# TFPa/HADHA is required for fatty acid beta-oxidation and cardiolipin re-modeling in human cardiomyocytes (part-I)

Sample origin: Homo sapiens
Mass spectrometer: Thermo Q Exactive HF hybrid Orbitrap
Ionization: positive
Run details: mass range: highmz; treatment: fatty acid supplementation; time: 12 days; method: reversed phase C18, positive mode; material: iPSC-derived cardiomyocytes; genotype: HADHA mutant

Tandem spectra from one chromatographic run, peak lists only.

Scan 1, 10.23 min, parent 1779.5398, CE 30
data <- data.frame(mz = c(577.518, 304.220, 95.086, 578.523, 81.070, 109.101, 599.488, 551.505, 121.101, 625.518),
  rel = c(1000, 866, 258, 257, 221, 218, 205, 191, 188, 185))

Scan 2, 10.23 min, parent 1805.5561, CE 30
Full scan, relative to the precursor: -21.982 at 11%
data <- data.frame(mz = c(304.209, 577.517, 95.086, 625.518, 81.070, 91.055, 1180.684, 79.054, 203.178, 1444.028),
  rel = c(1000, 856, 539, 494, 422, 351, 295, 263, 260, 256))

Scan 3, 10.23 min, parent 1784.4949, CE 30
data <- data.frame(mz = c(903.740, 904.743, 930.760, 929.756, 877.724, 878.727, 621.481, 599.507, 647.497, 95.086),
  rel = c(1000, 942, 346, 292, 233, 216, 68, 61, 59, 51))

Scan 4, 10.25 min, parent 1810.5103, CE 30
data <- data.frame(mz = c(930.760, 929.757, 903.741, 904.744, 647.498, 956.774, 955.771, 95.086, 648.504, 599.499),
  rel = c(1000, 961, 875, 799, 129, 122, 117, 96, 85, 76))

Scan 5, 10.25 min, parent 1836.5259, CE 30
data <- data.frame(mz = c(929.756, 930.760, 956.774, 955.769, 904.745, 903.741, 647.499, 95.086, 304.200, 648.503),
  rel = c(1000, 943, 469, 424, 289, 278, 73, 70, 64, 59))

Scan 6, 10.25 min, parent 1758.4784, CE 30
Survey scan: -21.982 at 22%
data <- data.frame(mz = c(903.741, 904.743, 877.725, 878.727, 304.196, 621.485, 599.507, 304.239, 95.085, 85.219),
  rel = c(1000, 939, 773, 757, 150, 125, 108, 51, 38, 37))

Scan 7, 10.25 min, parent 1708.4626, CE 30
data <- data.frame(mz = c(904.741, 903.737, 930.756, 304.199, 929.749, 828.705, 713.873, 827.698, 940.589, 599.503),
  rel = c(1000, 862, 701, 373, 369, 122, 112, 108, 85, 83))

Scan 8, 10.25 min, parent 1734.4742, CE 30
data <- data.frame(mz = c(929.755, 903.729, 955.763, 878.722, 304.215, 827.700, 879.739, 877.724, 853.728, 710.836),
  rel = c(1000, 220, 211, 194, 183, 148, 135, 81, 79, 55))

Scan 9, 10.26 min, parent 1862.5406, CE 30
data <- data.frame(mz = c(955.772, 956.775, 929.754, 930.759, 304.197, 981.786, 982.778, 713.808, 528.952, 607.034),
  rel = c(1000, 989, 773, 742, 424, 135, 118, 110, 90, 81))

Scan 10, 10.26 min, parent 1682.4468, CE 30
data <- data.frame(mz = c(904.745, 903.743, 304.201, 877.715, 878.720, 714.007, 162.814, 1328.550, 936.654, 143.295),
  rel = c(1000, 927, 704, 572, 505, 175, 133, 133, 121, 112))

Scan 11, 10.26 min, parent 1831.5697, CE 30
data <- data.frame(mz = c(603.535, 304.230, 651.536, 604.536, 625.515, 95.085, 772.026, 287.238, 875.765, 1381.580),
  rel = c(1000, 996, 694, 655, 608, 535, 528, 502, 488, 487))

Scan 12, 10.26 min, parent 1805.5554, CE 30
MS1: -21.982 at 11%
data <- data.frame(mz = c(577.517, 603.536, 625.513, 304.228, 203.180, 626.518, 304.187, 713.987, 81.070, 578.524),
  rel = c(1000, 826, 812, 684, 502, 438, 422, 376, 368, 328))

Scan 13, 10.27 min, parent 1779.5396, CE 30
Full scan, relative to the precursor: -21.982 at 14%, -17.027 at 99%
data <- data.frame(mz = c(577.518, 304.217, 710.896, 551.505, 493.742, 95.085, 1740.142, 141.626, 203.181, 264.938),
  rel = c(1000, 778, 278, 229, 224, 221, 219, 206, 206, 201))

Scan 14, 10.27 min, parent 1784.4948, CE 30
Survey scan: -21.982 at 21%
data <- data.frame(mz = c(904.744, 903.740, 929.754, 930.762, 878.725, 877.722, 599.500, 647.503, 621.482, 304.228),
  rel = c(1000, 933, 226, 213, 205, 163, 82, 69, 62, 54))

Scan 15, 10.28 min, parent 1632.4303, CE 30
data <- data.frame(mz = c(827.712, 828.715, 304.190, 854.729, 362.381, 826.695, 145.063, 165.809, 452.555, 105.801),
  rel = c(1000, 953, 190, 148, 130, 127, 123, 114, 111, 107))

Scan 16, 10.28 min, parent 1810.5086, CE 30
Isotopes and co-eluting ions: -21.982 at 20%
data <- data.frame(mz = c(929.756, 930.760, 903.741, 904.743, 647.502, 304.223, 95.085, 621.479, 648.498, 625.513),
  rel = c(1000, 984, 951, 905, 154, 115, 103, 98, 92, 89))

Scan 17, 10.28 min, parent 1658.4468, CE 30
data <- data.frame(mz = c(853.723, 854.733, 827.714, 828.712, 304.200, 713.304, 1489.370, 285.170, 106.805, 161.487),
  rel = c(1000, 796, 667, 473, 436, 148, 120, 99, 99, 94))

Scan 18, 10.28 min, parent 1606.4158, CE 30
data <- data.frame(mz = c(828.709, 827.702, 304.232, 304.189, 801.689, 802.698, 714.096, 1314.053, 584.580, 109.008),
  rel = c(1000, 936, 740, 580, 493, 325, 268, 197, 169, 147))

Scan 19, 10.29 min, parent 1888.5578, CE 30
data <- data.frame(mz = c(981.783, 982.790, 929.744, 955.768, 930.756, 956.769, 304.196, 671.282, 159.048, 710.884),
  rel = c(1000, 938, 657, 628, 596, 490, 481, 155, 129, 128))

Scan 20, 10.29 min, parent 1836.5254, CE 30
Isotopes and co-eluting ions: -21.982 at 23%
data <- data.frame(mz = c(930.761, 929.755, 956.777, 955.766, 904.751, 903.736, 304.206, 647.501, 81.070, 625.512),
  rel = c(1000, 920, 339, 244, 194, 164, 162, 49, 46, 43))

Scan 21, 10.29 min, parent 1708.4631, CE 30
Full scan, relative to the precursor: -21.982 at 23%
data <- data.frame(mz = c(904.744, 903.742, 930.766, 929.763, 827.709, 828.715, 304.218, 878.721, 877.717, 621.482),
  rel = c(1000, 920, 382, 236, 158, 152, 134, 107, 46, 45))

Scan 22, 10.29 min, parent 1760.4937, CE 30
data <- data.frame(mz = c(930.760, 929.755, 956.777, 955.775, 853.726, 304.204, 854.723, 904.739, 647.508, 903.724),
  rel = c(1000, 850, 423, 325, 234, 226, 168, 128, 123, 120))

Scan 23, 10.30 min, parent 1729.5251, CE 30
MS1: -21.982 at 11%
data <- data.frame(mz = c(304.211, 603.534, 577.515, 549.486, 626.520, 1094.077, 339.287, 121.101, 328.931, 592.187),
  rel = c(1000, 639, 306, 226, 189, 183, 179, 174, 173, 170))

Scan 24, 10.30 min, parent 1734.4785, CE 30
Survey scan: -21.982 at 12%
data <- data.frame(mz = c(930.759, 929.755, 904.743, 903.741, 304.215, 827.702, 647.500, 853.719, 828.702, 95.085),
  rel = c(1000, 727, 436, 321, 160, 139, 136, 114, 102, 90))

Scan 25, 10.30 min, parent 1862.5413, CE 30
data <- data.frame(mz = c(956.771, 955.776, 929.757, 930.761, 304.206, 982.784, 903.730, 904.740, 981.788, 1710.481),
  rel = c(1000, 846, 759, 488, 455, 240, 113, 109, 105, 83))

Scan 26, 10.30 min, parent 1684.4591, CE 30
data <- data.frame(mz = c(853.725, 879.738, 827.706, 304.192, 304.232, 713.766, 878.722, 877.727, 904.740, 1140.054),
  rel = c(1000, 303, 144, 56, 39, 37, 35, 33, 31, 29))

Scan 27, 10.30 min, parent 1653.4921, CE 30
data <- data.frame(mz = c(304.200, 710.847, 577.515, 549.483, 758.293, 383.577, 84.035, 122.806),
  rel = c(1000, 293, 292, 249, 206, 201, 198, 182))

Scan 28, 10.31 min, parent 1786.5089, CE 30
data <- data.frame(mz = c(956.776, 955.777, 929.751, 930.760, 981.793, 304.209, 982.785, 879.734, 853.722, 880.739),
  rel = c(1000, 769, 613, 470, 342, 334, 295, 265, 195, 95))

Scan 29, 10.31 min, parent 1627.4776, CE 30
data <- data.frame(mz = c(304.202, 713.790, 1427.899, 1519.539, 165.946, 441.554, 70.184, 317.392, 443.313, 119.069),
  rel = c(1000, 282, 237, 189, 178, 174, 174, 173, 162, 159))

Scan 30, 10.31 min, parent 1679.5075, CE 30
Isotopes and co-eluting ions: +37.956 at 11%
data <- data.frame(mz = c(549.487, 304.232, 304.191, 550.491, 575.495, 124.441, 577.523, 97.101, 81.070, 320.579),
  rel = c(1000, 568, 524, 485, 484, 310, 299, 290, 285, 273))

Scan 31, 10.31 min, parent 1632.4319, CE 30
data <- data.frame(mz = c(828.710, 827.710, 304.223, 854.729, 853.728, 233.800, 153.683, 131.405, 89.526, 130.438),
  rel = c(1000, 913, 334, 135, 127, 84, 76, 75, 74, 72))

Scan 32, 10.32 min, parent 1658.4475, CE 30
data <- data.frame(mz = c(853.725, 854.731, 828.711, 827.709, 304.217, 549.491, 571.467, 95.085, 854.555, 599.495),
  rel = c(1000, 898, 618, 579, 191, 52, 46, 44, 42, 38))

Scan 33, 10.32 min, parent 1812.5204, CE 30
data <- data.frame(mz = c(981.785, 955.771, 879.732, 930.753, 904.738, 853.716, 905.744, 304.222, 929.756, 903.733),
  rel = c(1000, 706, 246, 236, 220, 218, 217, 200, 125, 95))

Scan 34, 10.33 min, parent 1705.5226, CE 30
data <- data.frame(mz = c(575.504, 576.505, 304.206, 603.533, 577.516, 549.488, 578.519, 81.070, 601.514, 710.765),
  rel = c(1000, 747, 745, 577, 339, 314, 300, 261, 253, 207))

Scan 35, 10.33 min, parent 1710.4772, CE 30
data <- data.frame(mz = c(880.743, 879.740, 853.726, 854.728, 597.484, 95.085, 575.501, 598.486, 81.070, 599.497),
  rel = c(1000, 898, 669, 658, 143, 101, 90, 73, 72, 70))

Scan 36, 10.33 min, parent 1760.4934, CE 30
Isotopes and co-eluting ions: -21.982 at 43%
data <- data.frame(mz = c(930.759, 929.756, 853.727, 854.733, 955.778, 904.739, 903.730, 956.769, 304.213, 879.745),
  rel = c(1000, 978, 282, 272, 216, 187, 182, 160, 128, 67))

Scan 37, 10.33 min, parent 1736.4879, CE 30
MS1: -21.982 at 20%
data <- data.frame(mz = c(879.741, 905.753, 853.725, 904.745, 930.763, 931.766, 304.220, 903.732, 597.483, 95.085),
  rel = c(1000, 258, 153, 116, 96, 83, 69, 64, 61, 57))

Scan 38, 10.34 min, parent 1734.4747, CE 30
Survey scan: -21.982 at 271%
data <- data.frame(mz = c(903.739, 929.760, 853.720, 304.212, 827.713, 125.961, 90.667, 201.120, 468.518, 449.511),
  rel = c(1000, 914, 280, 215, 87, 52, 51, 49, 49, 49))

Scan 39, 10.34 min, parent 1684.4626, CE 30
data <- data.frame(mz = c(853.725, 854.728, 880.742, 879.739, 828.712, 827.711, 597.486, 81.070, 95.086, 571.468),
  rel = c(1000, 979, 355, 321, 112, 110, 96, 89, 89, 69))

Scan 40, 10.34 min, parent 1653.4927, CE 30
data <- data.frame(mz = c(304.216, 183.690, 577.519, 89.098, 105.181),
  rel = c(1000, 207, 174, 163, 157))

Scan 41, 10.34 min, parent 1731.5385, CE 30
data <- data.frame(mz = c(575.505, 601.520, 576.505, 577.520, 603.530, 81.070, 602.520, 304.203, 95.085, 578.516),
  rel = c(1000, 896, 641, 630, 531, 450, 436, 420, 404, 372))

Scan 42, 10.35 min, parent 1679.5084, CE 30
data <- data.frame(mz = c(575.503, 577.517, 549.487, 576.504, 95.085, 81.070, 551.500, 550.489, 304.228, 304.187),
  rel = c(1000, 847, 830, 673, 491, 459, 419, 312, 291, 260))

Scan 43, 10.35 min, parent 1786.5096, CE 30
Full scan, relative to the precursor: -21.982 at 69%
data <- data.frame(mz = c(930.759, 929.755, 956.772, 955.772, 879.741, 880.749, 304.198, 95.086, 981.771, 903.736),
  rel = c(1000, 932, 617, 507, 337, 327, 168, 69, 64, 63))

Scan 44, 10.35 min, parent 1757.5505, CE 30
data <- data.frame(mz = c(601.517, 603.533, 575.505, 95.085, 577.516, 81.070, 304.222, 83.085, 109.101, 123.116),
  rel = c(1000, 463, 419, 337, 310, 221, 221, 131, 98, 75))

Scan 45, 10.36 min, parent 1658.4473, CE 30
data <- data.frame(mz = c(853.726, 827.709, 304.199, 853.560, 549.489, 571.462, 99.697, 1378.172, 932.942, 1485.529),
  rel = c(1000, 538, 168, 52, 43, 42, 37, 36, 35, 32))

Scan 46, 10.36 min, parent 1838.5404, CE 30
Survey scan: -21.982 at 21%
data <- data.frame(mz = c(982.795, 981.791, 304.204, 956.768, 1008.796, 955.770, 905.755, 879.728, 1007.802, 906.749),
  rel = c(1000, 895, 446, 412, 308, 180, 178, 172, 145, 121))

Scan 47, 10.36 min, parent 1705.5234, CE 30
data <- data.frame(mz = c(575.503, 577.521, 601.519, 576.507, 578.521, 95.086, 81.070, 549.490, 304.212, 83.086),
  rel = c(1000, 621, 428, 415, 390, 379, 347, 247, 238, 225))

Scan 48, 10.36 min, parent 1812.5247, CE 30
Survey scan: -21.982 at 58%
data <- data.frame(mz = c(956.776, 955.766, 930.760, 929.759, 982.784, 981.778, 304.201, 905.743, 880.736, 906.762),
  rel = c(1000, 794, 472, 471, 383, 367, 297, 280, 268, 250))

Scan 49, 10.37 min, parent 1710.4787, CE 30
data <- data.frame(mz = c(880.744, 879.741, 853.726, 854.729, 597.486, 906.760, 905.755, 95.085, 575.504, 81.070),
  rel = c(1000, 953, 626, 598, 90, 87, 82, 78, 77, 69))

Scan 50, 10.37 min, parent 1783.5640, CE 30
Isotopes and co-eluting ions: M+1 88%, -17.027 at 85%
data <- data.frame(mz = c(601.522, 603.531, 304.194, 95.086, 304.231, 81.070, 710.866, 400.934, 88.516, 716.455),
  rel = c(1000, 591, 292, 203, 168, 161, 124, 103, 102, 101))

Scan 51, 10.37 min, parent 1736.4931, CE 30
data <- data.frame(mz = c(880.744, 879.741, 906.762, 905.756, 853.726, 854.727, 95.086, 81.070, 597.486, 83.086),
  rel = c(1000, 926, 362, 331, 183, 159, 102, 94, 68, 62))

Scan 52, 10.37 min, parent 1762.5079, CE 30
data <- data.frame(mz = c(906.760, 905.756, 879.742, 880.743, 623.499, 81.070, 95.085, 624.503, 601.517, 625.515),
  rel = c(1000, 998, 708, 666, 90, 72, 59, 55, 54, 48))

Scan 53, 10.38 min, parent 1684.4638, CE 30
data <- data.frame(mz = c(853.726, 854.728, 880.742, 879.742, 828.709, 827.707, 304.219, 597.478, 575.501, 81.070),
  rel = c(1000, 971, 351, 318, 99, 89, 77, 65, 40, 30))

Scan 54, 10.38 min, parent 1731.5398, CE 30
data <- data.frame(mz = c(575.503, 601.518, 577.520, 602.523, 576.507, 95.086, 603.534, 578.524, 81.070, 83.086),
  rel = c(1000, 776, 762, 530, 465, 453, 399, 372, 357, 255))

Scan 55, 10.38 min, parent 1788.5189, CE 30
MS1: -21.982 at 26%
data <- data.frame(mz = c(905.757, 931.771, 930.761, 623.505, 304.206, 956.765, 929.750, 601.519, 879.736, 625.510),
  rel = c(1000, 82, 78, 78, 65, 62, 61, 44, 40, 24))

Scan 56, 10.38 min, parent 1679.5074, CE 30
data <- data.frame(mz = c(575.502, 304.205, 95.086, 576.506, 550.493, 81.070, 549.488, 577.523, 71.086, 1344.568),
  rel = c(1000, 668, 322, 299, 235, 233, 226, 211, 186, 177))

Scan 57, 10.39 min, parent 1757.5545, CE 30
data <- data.frame(mz = c(601.519, 602.521, 575.504, 603.532, 95.086, 577.518, 81.070, 83.085, 604.535, 576.507),
  rel = c(1000, 518, 447, 423, 327, 307, 295, 218, 214, 198))

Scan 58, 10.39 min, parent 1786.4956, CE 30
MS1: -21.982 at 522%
data <- data.frame(mz = c(929.757, 955.771, 304.210, 879.736, 903.734, 95.085, 853.718, 714.033, 81.070, 603.519),
  rel = c(1000, 650, 423, 333, 282, 94, 84, 83, 73, 68))

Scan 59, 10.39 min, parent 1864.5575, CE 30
data <- data.frame(mz = c(982.789, 1008.811, 981.784, 1007.794, 304.207, 906.745, 905.751, 710.899, 1130.979, 879.738),
  rel = c(1000, 834, 811, 601, 464, 315, 206, 125, 116, 114))

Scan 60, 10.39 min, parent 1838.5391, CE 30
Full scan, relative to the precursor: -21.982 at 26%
data <- data.frame(mz = c(981.786, 956.774, 955.773, 982.792, 304.218, 906.752, 1008.787, 905.752, 880.737, 879.734),
  rel = c(1000, 976, 880, 871, 328, 325, 284, 129, 115, 109))
